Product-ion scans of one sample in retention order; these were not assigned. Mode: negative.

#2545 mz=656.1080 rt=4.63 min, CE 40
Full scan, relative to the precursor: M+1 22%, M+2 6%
78.9593 / 4
152.9958 / 20
176.0913 / 3
199.1854 / 2
201.0718 / 48
202.0788 / 93
203.0871 / 100
219.0826 / 3
234.9998 / 9
366.3305 / 3
458.8409 / 2
487.5494 / 3
623.5226 / 3

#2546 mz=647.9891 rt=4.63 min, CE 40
61.9883 / 15
143.9919 / 6
201.0710 / 36
202.0788 / 88
202.9781 / 3
203.0871 / 100
223.7598 / 2
237.9743 / 5
524.5190 / 2
550.5735 / 3

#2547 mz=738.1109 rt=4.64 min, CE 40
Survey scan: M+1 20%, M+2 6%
59.0141 / 5
65.9661 / 3
141.0177 / 4
152.9956 / 12
201.0718 / 46
202.0788 / 100
203.0871 / 99
234.9995 / 6
314.8479 / 3
386.1374 / 3
719.4274 / 3

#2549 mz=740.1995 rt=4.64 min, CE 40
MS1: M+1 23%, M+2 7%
61.9885 / 10
89.9075 / 3
143.9920 / 5
152.9967 / 3
161.0422 / 3
201.0715 / 51
202.0788 / 100
202.9788 / 3
203.0872 / 96
219.0818 / 4
413.9455 / 3
428.4095 / 3
693.8989 / 3

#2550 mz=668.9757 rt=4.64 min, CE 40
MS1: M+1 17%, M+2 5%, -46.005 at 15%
102.9609 / 3
122.8423 / 2
162.1699 / 3
169.9535 / 2
174.9783 / 5
201.0717 / 35
202.0788 / 84
202.9775 / 3
203.0873 / 100
292.3160 / 2
328.9868 / 2

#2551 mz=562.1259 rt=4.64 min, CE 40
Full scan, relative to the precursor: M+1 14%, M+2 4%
59.0139 / 4
141.0172 / 4
152.9960 / 3
201.0717 / 44
202.0555 / 6
202.0788 / 100
203.0871 / 98
219.0818 / 4
285.0616 / 3
476.3916 / 3
538.8115 / 3

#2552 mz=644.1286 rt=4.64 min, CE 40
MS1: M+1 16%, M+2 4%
59.0139 / 6
141.0167 / 6
201.0715 / 51
202.0534 / 3
202.0788 / 96
203.0871 / 100
274.1259 / 3
294.8401 / 2
315.0276 / 3
403.1401 / 3

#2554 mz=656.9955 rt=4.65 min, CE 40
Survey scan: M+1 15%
59.0140 / 16
60.9549 / 3
61.9888 / 3
105.8769 / 3
119.1200 / 3
141.0169 / 15
152.9961 / 4
201.0718 / 47
202.0788 / 88
203.0872 / 100
246.9814 / 23
328.9854 / 15
410.9892 / 7
507.7553 / 3

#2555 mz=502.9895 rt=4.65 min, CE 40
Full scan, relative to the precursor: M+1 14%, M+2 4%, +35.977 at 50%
174.9772 / 4
201.0719 / 41
202.0788 / 94
202.1028 / 6
203.0513 / 3
203.0873 / 100
446.9360 / 3

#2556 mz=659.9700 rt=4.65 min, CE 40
61.9885 / 14
131.1651 / 3
152.1305 / 3
201.0715 / 52
202.0788 / 100
203.0871 / 100
219.0828 / 4
238.1599 / 3
249.9571 / 4
331.9600 / 11
402.6656 / 3
435.2027 / 4

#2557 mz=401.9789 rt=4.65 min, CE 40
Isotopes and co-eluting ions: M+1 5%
61.9884 / 5
136.0780 / 3
197.8360 / 3
201.0714 / 48
202.0788 / 96
202.9772 / 4
203.0506 / 4
203.0872 / 100
313.8811 / 3

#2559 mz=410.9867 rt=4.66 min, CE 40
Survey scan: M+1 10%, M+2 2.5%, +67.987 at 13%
59.0139 / 20
96.9317 / 3
141.0173 / 13
201.0713 / 41
202.0788 / 92
203.0872 / 100
246.9815 / 19
328.9843 / 3

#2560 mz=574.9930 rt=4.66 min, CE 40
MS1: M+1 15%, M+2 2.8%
59.0140 / 11
141.0169 / 15
160.0069 / 3
201.0715 / 50
202.0788 / 94
203.0870 / 100
246.9807 / 23
328.9393 / 3
328.9848 / 19

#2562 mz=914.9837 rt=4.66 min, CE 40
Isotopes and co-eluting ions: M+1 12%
61.9885 / 6
81.9703 / 3
201.0717 / 51
201.9894 / 3
202.0788 / 100
202.9763 / 4
203.0872 / 100
275.0033 / 3
407.2303 / 3
446.2351 / 3

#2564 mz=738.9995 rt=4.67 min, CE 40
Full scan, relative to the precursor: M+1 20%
59.0108 / 3
59.0140 / 10
63.0550 / 3
139.1604 / 3
140.1522 / 3
141.0173 / 16
166.9588 / 3
201.0709 / 42
202.0788 / 90
203.0870 / 100
218.1559 / 3
219.0825 / 3
246.9813 / 26
280.1225 / 3
328.9845 / 15
410.9843 / 19
438.9762 / 3
549.8145 / 3

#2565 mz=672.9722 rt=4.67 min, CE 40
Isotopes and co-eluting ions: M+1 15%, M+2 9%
59.0141 / 10
141.0176 / 10
201.0722 / 47
202.0788 / 92
203.0874 / 100
219.0821 / 4
246.9816 / 16
328.9855 / 9
410.9859 / 5
489.3492 / 3

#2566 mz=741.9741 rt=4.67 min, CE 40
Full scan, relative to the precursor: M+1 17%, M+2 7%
51.0132 / 3
61.9884 / 13
82.1079 / 3
201.0717 / 48
202.0788 / 92
203.0873 / 100
249.9575 / 4
299.2975 / 3
331.9592 / 5

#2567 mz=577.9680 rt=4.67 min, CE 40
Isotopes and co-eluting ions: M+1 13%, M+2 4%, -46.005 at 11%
61.9885 / 14
75.0248 / 3
143.9916 / 3
201.0714 / 46
202.0788 / 88
203.0875 / 100
286.2669 / 3
331.9583 / 6
502.5276 / 4

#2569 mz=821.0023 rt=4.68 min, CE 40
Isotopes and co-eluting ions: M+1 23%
59.0141 / 6
94.0047 / 3
141.0172 / 10
201.0715 / 43
202.0788 / 86
203.0870 / 100
246.9822 / 15
256.7602 / 3
328.9873 / 4
410.9863 / 13
492.9899 / 3
667.0544 / 3

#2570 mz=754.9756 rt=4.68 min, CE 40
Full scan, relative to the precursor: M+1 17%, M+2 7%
55.9596 / 3
59.0140 / 6
88.9072 / 3
91.9473 / 3
141.0172 / 9
201.0715 / 59
202.0788 / 92
203.0873 / 100
239.8877 / 3
246.9824 / 16
328.9840 / 8
410.9892 / 8

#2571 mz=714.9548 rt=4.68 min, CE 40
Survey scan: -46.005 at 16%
59.0140 / 8
62.0039 / 3
116.9725 / 8
141.0173 / 12
201.0714 / 45
202.0788 / 90
203.0871 / 100
222.9365 / 11
242.9674 / 3
304.9414 / 7
386.9410 / 7

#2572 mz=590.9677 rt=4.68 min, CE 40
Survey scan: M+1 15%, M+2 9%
56.9965 / 3
59.0141 / 9
98.8806 / 3
141.0171 / 13
174.0185 / 4
189.9362 / 3
201.0717 / 45
201.0933 / 6
202.0556 / 6
202.0788 / 92
203.0870 / 100
246.9813 / 9
328.9851 / 6
493.9139 / 3

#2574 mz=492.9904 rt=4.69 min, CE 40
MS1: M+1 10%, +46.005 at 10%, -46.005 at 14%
59.0140 / 13
113.0047 / 3
141.0174 / 11
201.0713 / 43
202.0788 / 90
203.0872 / 100
219.9241 / 3
246.9817 / 11
328.9852 / 10
364.9597 / 3
370.6579 / 3

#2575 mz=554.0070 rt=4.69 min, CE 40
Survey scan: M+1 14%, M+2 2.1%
61.9884 / 21
74.0159 / 3
110.0893 / 3
143.9920 / 14
201.0719 / 44
202.0788 / 88
203.0875 / 100
245.7847 / 3
328.2661 / 3
333.8723 / 4

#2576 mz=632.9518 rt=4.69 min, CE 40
51.0727 / 3
59.0139 / 21
116.9726 / 8
118.0860 / 3
141.0171 / 32
148.1565 / 3
201.0718 / 48
202.0788 / 95
203.0877 / 100
222.9377 / 11
223.0206 / 4
304.9415 / 6
305.0238 / 5
318.9979 / 4
386.9401 / 5

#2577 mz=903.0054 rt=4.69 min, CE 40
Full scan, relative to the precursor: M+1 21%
59.0138 / 4
61.9887 / 6
141.0175 / 5
201.0716 / 43
202.0788 / 87
203.0871 / 100
246.9813 / 7
328.9854 / 6

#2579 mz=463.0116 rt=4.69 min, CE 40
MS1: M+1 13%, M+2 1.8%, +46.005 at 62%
59.0138 / 14
75.9807 / 3
128.9975 / 3
172.0634 / 3
174.9920 / 7
201.0714 / 48
202.0788 / 100
203.0872 / 99
205.9709 / 3
217.0037 / 29
219.0808 / 4

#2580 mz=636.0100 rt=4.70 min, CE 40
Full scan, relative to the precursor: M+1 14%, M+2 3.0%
61.9885 / 20
76.0211 / 3
143.9916 / 11
201.0718 / 52
202.0788 / 100
203.0873 / 95
433.1187 / 3

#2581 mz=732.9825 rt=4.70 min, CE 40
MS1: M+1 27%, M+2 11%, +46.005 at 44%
59.0137 / 3
126.8297 / 3
132.8676 / 2
132.9823 / 11
201.0716 / 44
202.0788 / 93
203.0872 / 100
240.9654 / 8
322.9672 / 5
404.9726 / 4
436.9418 / 3
486.9741 / 7
628.8866 / 3

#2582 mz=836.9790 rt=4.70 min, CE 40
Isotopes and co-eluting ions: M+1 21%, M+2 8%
59.0141 / 3
61.9886 / 4
141.0171 / 4
201.0717 / 51
202.0788 / 97
203.0873 / 100
206.8157 / 3
214.7592 / 3
246.9826 / 7
328.9834 / 4
410.9893 / 6
513.4207 / 3
601.6721 / 3

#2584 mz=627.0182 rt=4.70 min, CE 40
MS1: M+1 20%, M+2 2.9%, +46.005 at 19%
59.0140 / 6
201.0716 / 46
202.0788 / 100
203.0874 / 100
217.0034 / 14
299.0066 / 6
357.1529 / 3
391.1480 / 3
606.9192 / 4

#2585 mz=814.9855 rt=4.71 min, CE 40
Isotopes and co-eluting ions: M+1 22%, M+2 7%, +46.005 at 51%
61.9886 / 5
78.9520 / 3
132.9819 / 7
176.8100 / 3
201.0712 / 56
202.0788 / 94
203.0871 / 100
217.0474 / 3
240.9663 / 7
322.9667 / 4
486.9761 / 4

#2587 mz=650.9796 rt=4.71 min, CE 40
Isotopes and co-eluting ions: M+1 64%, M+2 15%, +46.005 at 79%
53.8977 / 3
132.9824 / 8
187.7868 / 3
201.0715 / 45
202.0788 / 95
203.0871 / 100
223.1482 / 3
238.7944 / 3
240.9654 / 11
294.3675 / 3
322.9653 / 4
404.9729 / 4

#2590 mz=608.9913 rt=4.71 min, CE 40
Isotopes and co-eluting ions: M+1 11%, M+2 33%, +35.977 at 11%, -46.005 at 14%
62.9004 / 3
76.9883 / 3
116.9727 / 10
141.0167 / 4
201.0156 / 4
201.0715 / 40
202.0788 / 94
203.0866 / 100
426.4644 / 3
524.5777 / 3

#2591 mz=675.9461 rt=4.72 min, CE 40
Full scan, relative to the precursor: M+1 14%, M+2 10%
61.9883 / 17
63.0039 / 3
104.8838 / 3
201.0714 / 42
202.0556 / 7
202.0788 / 95
203.0870 / 100
285.0340 / 3
331.9606 / 10
469.9668 / 3

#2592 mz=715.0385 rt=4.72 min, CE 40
59.0140 / 9
59.9212 / 3
60.8947 / 3
116.9731 / 6
141.0173 / 12
201.0714 / 52
201.0926 / 2
202.0788 / 95
202.1027 / 6
202.9784 / 3
203.0504 / 4
203.0871 / 100
222.9373 / 8
299.8627 / 3
304.9411 / 5
305.0251 / 4
380.4594 / 3
386.9399 / 3
509.9725 / 3
606.9048 / 3
644.5615 / 3

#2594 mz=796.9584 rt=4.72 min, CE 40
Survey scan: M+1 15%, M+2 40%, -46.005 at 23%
61.9889 / 4
74.9443 / 2
116.9723 / 3
145.1378 / 2
201.0714 / 40
201.0926 / 4
202.0788 / 83
203.0873 / 100
222.9371 / 8
386.9482 / 4
465.4004 / 3
606.9418 / 3

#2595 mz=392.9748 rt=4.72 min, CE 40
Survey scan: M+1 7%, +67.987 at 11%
61.9884 / 8
76.0952 / 3
87.0090 / 4
146.9668 / 6
201.0714 / 46
202.0788 / 88
203.0869 / 100

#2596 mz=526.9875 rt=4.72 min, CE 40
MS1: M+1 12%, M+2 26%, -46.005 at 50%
54.9403 / 3
76.0993 / 3
116.9732 / 6
201.0713 / 51
202.0788 / 99
202.9775 / 4
203.0871 / 100
395.7507 / 3

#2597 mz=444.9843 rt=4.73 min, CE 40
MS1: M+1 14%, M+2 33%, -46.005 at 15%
61.0737 / 3
79.0788 / 3
85.0330 / 3
116.9732 / 9
147.0195 / 3
201.0714 / 57
202.0788 / 92
202.9792 / 4
203.0873 / 100
219.0847 / 3

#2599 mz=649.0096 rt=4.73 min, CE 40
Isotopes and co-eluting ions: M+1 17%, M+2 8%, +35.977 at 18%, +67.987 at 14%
59.0140 / 9
116.9727 / 4
141.0172 / 10
201.0493 / 5
201.0713 / 55
202.0788 / 97
203.0872 / 100
304.9390 / 4
376.1055 / 3
387.3346 / 3
606.9335 / 4

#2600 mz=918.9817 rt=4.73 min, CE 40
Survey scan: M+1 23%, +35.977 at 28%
57.9085 / 3
59.0140 / 4
61.9885 / 6
165.9068 / 3
201.0717 / 38
202.0788 / 86
202.9778 / 4
203.0872 / 100
246.9813 / 7
410.9897 / 3

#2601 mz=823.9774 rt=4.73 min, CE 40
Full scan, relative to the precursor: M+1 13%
59.0136 / 3
61.9885 / 12
108.9597 / 4
201.0712 / 43
202.0788 / 95
203.0868 / 100
268.7881 / 3
331.9564 / 5
337.8390 / 3
413.9613 / 3
586.5762 / 3

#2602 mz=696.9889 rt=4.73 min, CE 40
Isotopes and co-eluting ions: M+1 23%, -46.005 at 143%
59.0141 / 5
61.9884 / 5
116.9851 / 3
179.8630 / 3
201.0713 / 50
202.0788 / 93
202.9770 / 3
203.0871 / 100
245.9552 / 2
246.9811 / 5
328.9871 / 3
368.9798 / 4

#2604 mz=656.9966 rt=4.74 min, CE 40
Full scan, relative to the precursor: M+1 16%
59.0140 / 11
141.0172 / 15
201.0716 / 53
202.0788 / 90
202.9786 / 2
203.0872 / 100
219.0827 / 3
246.9815 / 18
328.9847 / 14
410.9883 / 6

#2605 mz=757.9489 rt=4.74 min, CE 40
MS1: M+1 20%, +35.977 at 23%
61.9886 / 5
201.0717 / 44
202.0788 / 80
203.0871 / 100
219.0830 / 4
331.9579 / 4

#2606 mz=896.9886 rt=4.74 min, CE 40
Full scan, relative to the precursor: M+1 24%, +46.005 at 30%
61.9885 / 4
201.0716 / 48
202.0788 / 87
203.0872 / 100
219.0820 / 3
240.9649 / 5
322.9691 / 3

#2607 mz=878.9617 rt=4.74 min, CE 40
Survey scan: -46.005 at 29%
61.9886 / 5
201.0714 / 51
202.0788 / 91
202.9789 / 2
203.0868 / 100
219.0827 / 2
719.8661 / 2

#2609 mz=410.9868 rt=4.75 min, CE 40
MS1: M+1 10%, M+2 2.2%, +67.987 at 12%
59.0139 / 15
141.0172 / 7
201.0713 / 46
202.0788 / 89
202.9789 / 2
203.0872 / 100
219.0822 / 4
246.9807 / 13

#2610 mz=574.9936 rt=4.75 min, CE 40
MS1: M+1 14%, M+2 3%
59.0139 / 8
141.0172 / 9
201.0717 / 49
202.0788 / 88
202.9771 / 3
203.0872 / 100
246.9807 / 11
328.9857 / 9

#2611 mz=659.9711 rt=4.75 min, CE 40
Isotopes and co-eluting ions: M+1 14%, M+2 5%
61.9885 / 13
143.9922 / 3
201.0716 / 46
202.0788 / 93
202.9778 / 2
203.0872 / 100
219.0823 / 3
249.9572 / 2
331.9615 / 8
413.9641 / 2

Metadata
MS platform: Thermo Orbitrap Exploris 120
Method: QC scan range m/z 390-1050
Run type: pooled QC
Run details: chromatography: HILIC; Atlantis Premier BEH Z-HILIC Column (2.1 × 100 mm, 1.7 μm); material: Colon
Data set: Untargeted metabolomics of the colon tissues from TIGARf/f mice and TIGARf/fVil1-Cre mice
